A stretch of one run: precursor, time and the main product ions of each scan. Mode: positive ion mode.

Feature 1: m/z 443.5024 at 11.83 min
mass/charge = 261.0902 266.1661 303.2554 305.2312 311.2682 315.1876 317.1429 330.8040 366.1372 373.0294 379.3109 397.1754 407.3878 408.2410 424.3741 425.2518 426.0207 426.2531
I(rel) = 10 8 12 8 8 15 10 8 7 13 12 7 17 9 15 100 11 21

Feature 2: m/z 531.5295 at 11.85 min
mass/charge = 226.9917 306.2405 349.2137 350.1799 437.2711 450.2305 467.1818 469.2081 473.1839 478.3137 485.0662 496.2960 513.1620 513.3762 514.3118 514.6809 515.3176 529.7169
I(rel) = 9 10 14 10 11 15 10 11 9 17 9 27 12 13 100 16 52 9

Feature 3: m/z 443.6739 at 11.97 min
mass/charge = 163.1487 173.1436 178.9931 187.0853 201.0090 233.1633 261.1097 285.1565 293.1942 311.3083 379.1935 383.2808 408.3061 411.1902 412.2810 424.2947 425.2748 426.3044
I(rel) = 12 12 24 15 16 10 65 13 13 11 30 14 10 100 11 16 22 20

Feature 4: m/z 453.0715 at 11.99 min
mass/charge = 200.9869 217.9818 232.0074 233.0089 239.0298 245.0737 293.0844 321.1713 377.1796 406.1132 407.2856 421.1700 434.1440 435.3202 436.2363 437.1920 438.2114 439.2089
I(rel) = 8 34 14 11 12 11 7 12 7 8 8 8 13 21 51 11 100 36

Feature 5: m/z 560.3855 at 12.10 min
mass/charge = 239.1146 348.2575 375.3109 381.2576 383.2953 391.3052 392.2467 393.2639 399.2755 401.3528 409.2058 410.2912 427.2585 428.2760 482.2935 526.3227 542.2843 543.2640
I(rel) = 14 17 13 29 22 39 12 20 14 26 33 19 96 21 10 10 100 32

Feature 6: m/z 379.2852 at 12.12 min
mass/charge = 143.0623 145.0873 147.0745 157.0988 159.1111 171.1011 185.1103 197.0333 199.1179 251.1462 253.1197 254.1793 255.1654 283.1840 293.1514 295.2110 307.1988 309.2185
I(rel) = 18 31 16 38 55 61 40 26 26 25 100 17 25 18 32 69 24 72

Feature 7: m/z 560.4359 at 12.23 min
mass/charge = 239.1024 249.1635 285.1551 375.3154 381.2516 391.2527 392.3035 393.2895 401.2670 409.2562 410.3478 426.9301 427.2650 428.2832 515.1713 516.1711 542.2554 543.2499
I(rel) = 9 10 10 9 23 31 13 15 35 47 13 9 74 29 11 14 100 40

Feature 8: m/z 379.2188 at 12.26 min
mass/charge = 157.1008 159.0569 171.0932 189.1271 195.0495 197.1568 199.1074 210.0469 213.0720 225.1444 251.1248 253.1503 283.1913 293.2343 295.1865 307.2453 309.1887 323.2794
I(rel) = 25 27 34 13 14 22 16 17 19 14 26 100 25 55 15 13 51 14

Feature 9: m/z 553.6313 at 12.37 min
mass/charge = 213.0630 285.0070 327.0644 371.2409 419.1382 420.1534 443.2097 467.0959 479.2343 495.4211 507.1334 508.0247 523.1170 526.3348 534.2104 535.3110 536.2729
I(rel) = 2 4 2 2 100 15 3 2 4 3 5 3 3 2 5 12 2

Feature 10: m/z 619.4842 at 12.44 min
mass/charge = 193.9446 240.0467 334.1827 437.1067 454.8656 467.1206 485.1851 499.3071 500.3571 541.6257 574.2863 601.1707 602.2015 603.2605 608.4004 610.4774 611.2660
I(rel) = 3 3 4 4 2 4 12 4 2 3 3 100 38 17 3 4 3

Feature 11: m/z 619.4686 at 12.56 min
mass/charge = 239.9748 241.9910 334.0811 351.1245 437.1794 453.2614 485.1956 499.3636 500.4080 528.2251 557.2761 573.4504 600.4226 601.2368 601.6027 602.1710 602.4451 603.1934
I(rel) = 8 6 7 5 8 5 14 23 12 7 6 5 6 100 6 27 6 19

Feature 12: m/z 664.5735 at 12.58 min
mass/charge = 311.2563 331.1281 332.0905 334.1355 335.1103 336.0814 495.2769 543.4227 550.2893 551.2931 552.3091 590.2858 607.3032 608.2079 608.4028 645.2221 646.3016 647.3951
I(rel) = 10 5 7 100 25 6 7 9 9 23 15 6 26 7 5 7 8 6

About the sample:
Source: Fungi
Mass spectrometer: amaZon X
Study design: Crude extracts of many fungal strains isolated from plant root endosphere were profiled by UPLC-ESI-MS/MS for chemotaxonomy. Each run is a different strain in pure culture.
Preparation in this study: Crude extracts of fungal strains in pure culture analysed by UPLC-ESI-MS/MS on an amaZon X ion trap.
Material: crude extract of pure fungal culture
Setting: root endosphere isolate
Method: UPLC-ESI-MS/MS, amaZon X
Data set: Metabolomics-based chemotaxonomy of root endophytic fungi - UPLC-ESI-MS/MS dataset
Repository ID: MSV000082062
